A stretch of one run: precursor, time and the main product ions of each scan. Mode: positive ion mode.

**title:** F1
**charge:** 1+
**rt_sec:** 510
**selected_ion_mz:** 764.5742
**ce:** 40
102.1283 | 999
60.0816 | 82
$$$$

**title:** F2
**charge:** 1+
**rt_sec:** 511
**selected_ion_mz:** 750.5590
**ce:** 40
88.1128 | 999
$$$$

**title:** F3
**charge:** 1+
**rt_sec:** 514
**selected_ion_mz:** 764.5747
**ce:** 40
102.1284 | 999
60.0817 | 94
88.1128 | 20
$$$$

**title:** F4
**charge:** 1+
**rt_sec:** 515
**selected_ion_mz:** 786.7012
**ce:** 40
88.1129 | 999
184.0736 | 236
86.0973 | 47
125.0004 | 27
$$$$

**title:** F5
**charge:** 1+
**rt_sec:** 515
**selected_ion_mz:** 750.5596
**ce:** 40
88.1128 | 999
$$$$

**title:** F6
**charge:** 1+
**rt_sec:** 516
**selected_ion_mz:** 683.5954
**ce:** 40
683.5964 | 999
59.0615 | 177
301.8095 | 104
655.0281 | 94
564.5402 | 93
268.7064 | 92
57.0073 | 82
$$$$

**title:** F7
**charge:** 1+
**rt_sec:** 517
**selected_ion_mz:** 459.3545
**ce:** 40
59.0613 | 999
301.7913 | 71
127.6934 | 32
115.5215 | 30
94.5810 | 29
87.1690 | 29
159.5168 | 28
248.4750 | 28
84.5763 | 27
129.4132 | 27
150.2659 | 26
64.4310 | 26
$$$$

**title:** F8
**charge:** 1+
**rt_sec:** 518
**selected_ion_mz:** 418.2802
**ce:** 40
88.1128 | 999
62.7538 | 116
64.7046 | 106
189.7048 | 102
152.1928 | 101
120.3538 | 99
106.3342 | 83
$$$$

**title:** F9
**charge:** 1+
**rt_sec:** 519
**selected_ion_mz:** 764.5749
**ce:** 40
102.1284 | 999
60.0817 | 86
$$$$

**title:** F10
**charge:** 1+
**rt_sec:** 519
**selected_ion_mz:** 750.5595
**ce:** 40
88.1128 | 999
$$$$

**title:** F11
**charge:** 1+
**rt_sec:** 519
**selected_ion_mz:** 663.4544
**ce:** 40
327.0785 | 999
439.2038 | 757
551.3295 | 625
383.1407 | 624
57.0708 | 581
495.2669 | 543
607.3929 | 466
663.4584 | 131
251.0471 | 125
91.0551 | 77
301.7722 | 55
102.1287 | 50
301.8102 | 44
147.1175 | 39
327.0336 | 34
153.0706 | 33
105.0711 | 29
88.1130 | 29
$$$$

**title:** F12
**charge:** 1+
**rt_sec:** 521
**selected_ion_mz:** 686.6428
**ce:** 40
686.6437 | 999
59.0612 | 26
$$$$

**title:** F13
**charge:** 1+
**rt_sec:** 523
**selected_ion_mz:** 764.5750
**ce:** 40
102.1284 | 999
60.0817 | 88
$$$$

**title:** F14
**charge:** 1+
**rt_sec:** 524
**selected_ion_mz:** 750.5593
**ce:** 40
88.1129 | 999
$$$$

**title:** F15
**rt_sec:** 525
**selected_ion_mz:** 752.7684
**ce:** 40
88.1129 | 999
89.1161 | 156
301.7831 | 63
59.0613 | 46
264.2679 | 39
265.2731 | 22
$$$$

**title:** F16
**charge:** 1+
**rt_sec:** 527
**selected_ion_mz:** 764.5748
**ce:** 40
102.1284 | 999
60.0817 | 90
$$$$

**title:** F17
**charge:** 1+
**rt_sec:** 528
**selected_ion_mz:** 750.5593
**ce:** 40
88.1129 | 999
$$$$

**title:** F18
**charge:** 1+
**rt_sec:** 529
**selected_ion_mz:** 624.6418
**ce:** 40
88.1129 | 999
59.0616 | 84
282.2812 | 56
410.4559 | 22
148.9962 | 22
$$$$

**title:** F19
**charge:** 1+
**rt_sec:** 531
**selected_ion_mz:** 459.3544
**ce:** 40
59.0613 | 999
301.7823 | 69
341.2425 | 53
51.0568 | 29
$$$$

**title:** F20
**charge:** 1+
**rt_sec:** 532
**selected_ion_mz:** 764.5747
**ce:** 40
102.1284 | 999
60.0817 | 95
$$$$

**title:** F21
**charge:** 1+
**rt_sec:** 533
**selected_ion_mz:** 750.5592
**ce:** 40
88.1129 | 999
$$$$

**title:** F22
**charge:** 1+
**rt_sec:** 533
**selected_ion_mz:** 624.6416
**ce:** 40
88.1129 | 999
301.8100 | 95
59.0614 | 69
282.2794 | 61
301.7686 | 44
613.4319 | 25
51.0760 | 21
$$$$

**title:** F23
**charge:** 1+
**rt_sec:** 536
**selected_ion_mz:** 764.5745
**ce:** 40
102.1283 | 999
60.0817 | 86
$$$$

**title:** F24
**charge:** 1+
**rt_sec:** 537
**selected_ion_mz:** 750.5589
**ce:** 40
88.1128 | 999
$$$$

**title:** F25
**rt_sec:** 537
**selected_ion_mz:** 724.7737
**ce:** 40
88.1128 | 999
89.1162 | 112
69.0707 | 39
55.0554 | 32
95.0864 | 31
301.7823 | 30
67.0554 | 26
57.0709 | 23
81.0710 | 23
83.0864 | 23
689.6373 | 22
453.4251 | 21
$$$$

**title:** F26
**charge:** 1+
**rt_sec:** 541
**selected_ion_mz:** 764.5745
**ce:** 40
102.1284 | 999
60.0817 | 87
$$$$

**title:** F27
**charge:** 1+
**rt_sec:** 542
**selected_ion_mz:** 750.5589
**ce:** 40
88.1129 | 999
$$$$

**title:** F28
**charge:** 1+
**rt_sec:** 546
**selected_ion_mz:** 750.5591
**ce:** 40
88.1128 | 999
$$$$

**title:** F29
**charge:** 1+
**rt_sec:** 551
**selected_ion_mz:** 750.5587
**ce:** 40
88.1128 | 999
$$$$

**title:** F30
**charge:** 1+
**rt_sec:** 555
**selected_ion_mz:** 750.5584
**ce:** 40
88.1128 | 999
$$$$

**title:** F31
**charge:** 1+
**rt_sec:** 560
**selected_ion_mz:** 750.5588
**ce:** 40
88.1129 | 999
$$$$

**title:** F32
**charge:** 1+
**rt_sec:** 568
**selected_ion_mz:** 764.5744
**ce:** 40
102.1284 | 999
60.0817 | 93
$$$$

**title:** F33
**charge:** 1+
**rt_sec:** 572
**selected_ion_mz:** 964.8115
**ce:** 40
102.1284 | 999
85.1020 | 246
88.1128 | 34
$$$$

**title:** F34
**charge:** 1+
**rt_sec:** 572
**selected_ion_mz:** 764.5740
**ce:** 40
102.1284 | 999
60.0817 | 90
$$$$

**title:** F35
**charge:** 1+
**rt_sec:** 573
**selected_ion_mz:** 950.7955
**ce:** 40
88.1128 | 999
71.0864 | 46
$$$$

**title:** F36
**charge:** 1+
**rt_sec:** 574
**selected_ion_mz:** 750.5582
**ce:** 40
88.1128 | 999
$$$$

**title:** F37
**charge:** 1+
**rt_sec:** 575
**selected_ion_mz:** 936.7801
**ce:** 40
74.0973 | 999
88.1129 | 70
301.7849 | 27
$$$$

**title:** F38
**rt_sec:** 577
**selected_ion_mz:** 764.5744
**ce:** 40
102.1284 | 999
60.0817 | 86
$$$$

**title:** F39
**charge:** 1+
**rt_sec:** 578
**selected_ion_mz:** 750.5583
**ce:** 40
88.1128 | 999
$$$$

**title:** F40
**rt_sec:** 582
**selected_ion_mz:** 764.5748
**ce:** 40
102.1283 | 999
60.0817 | 88
$$$$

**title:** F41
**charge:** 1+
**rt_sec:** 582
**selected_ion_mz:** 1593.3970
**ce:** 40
547.4727 | 999
521.4577 | 620
548.4771 | 546
522.4589 | 324
519.4404 | 270
575.5041 | 211
121.1014 | 196
135.1169 | 159
576.5120 | 147
549.4862 | 118
520.4448 | 94
573.4868 | 80
493.4246 | 77
550.4919 | 58
111.0812 | 58
123.1170 | 54
311.2579 | 51
574.4943 | 48
111.1172 | 43
237.2223 | 42
301.7906 | 41
149.1325 | 41
1104.9503 | 40
1266.1239 | 40
967.8725 | 37
310.8734 | 36
793.6980 | 36
486.4733 | 35
$$$$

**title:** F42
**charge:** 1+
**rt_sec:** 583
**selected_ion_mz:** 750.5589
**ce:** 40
88.1129 | 999
$$$$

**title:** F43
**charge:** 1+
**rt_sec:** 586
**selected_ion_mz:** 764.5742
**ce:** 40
102.1284 | 999
60.0817 | 89
$$$$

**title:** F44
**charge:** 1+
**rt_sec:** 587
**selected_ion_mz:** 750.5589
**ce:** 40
88.1129 | 999
$$$$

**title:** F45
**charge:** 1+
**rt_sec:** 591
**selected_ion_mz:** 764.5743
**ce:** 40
102.1284 | 999
60.0817 | 90
$$$$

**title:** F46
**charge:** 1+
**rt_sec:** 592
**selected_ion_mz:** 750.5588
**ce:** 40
88.1129 | 999
$$$$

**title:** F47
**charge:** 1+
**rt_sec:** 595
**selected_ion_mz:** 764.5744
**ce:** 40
102.1284 | 999
60.0817 | 91
$$$$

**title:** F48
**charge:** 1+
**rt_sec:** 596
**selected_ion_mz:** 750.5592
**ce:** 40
88.1128 | 999
$$$$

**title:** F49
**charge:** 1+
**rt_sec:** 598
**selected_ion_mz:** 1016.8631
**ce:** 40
88.1128 | 999
301.7874 | 28
$$$$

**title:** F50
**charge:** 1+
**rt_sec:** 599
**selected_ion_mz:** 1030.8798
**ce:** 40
102.1284 | 999
85.1020 | 133
88.1129 | 21
$$$$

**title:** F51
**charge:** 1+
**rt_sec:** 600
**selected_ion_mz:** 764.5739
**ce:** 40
102.1284 | 999
60.0817 | 92
$$$$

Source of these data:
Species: Homo sapiens
MS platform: Thermo Q Exactive HF hybrid Orbitrap
Treatment: mock infection (DMEM only)
Strain: A549
Material: A549 cells
Time: 4 days
Dataset: Evolutionary genomics identifies host-directed therapeutics to treat intracellular bacterial infections
Accession: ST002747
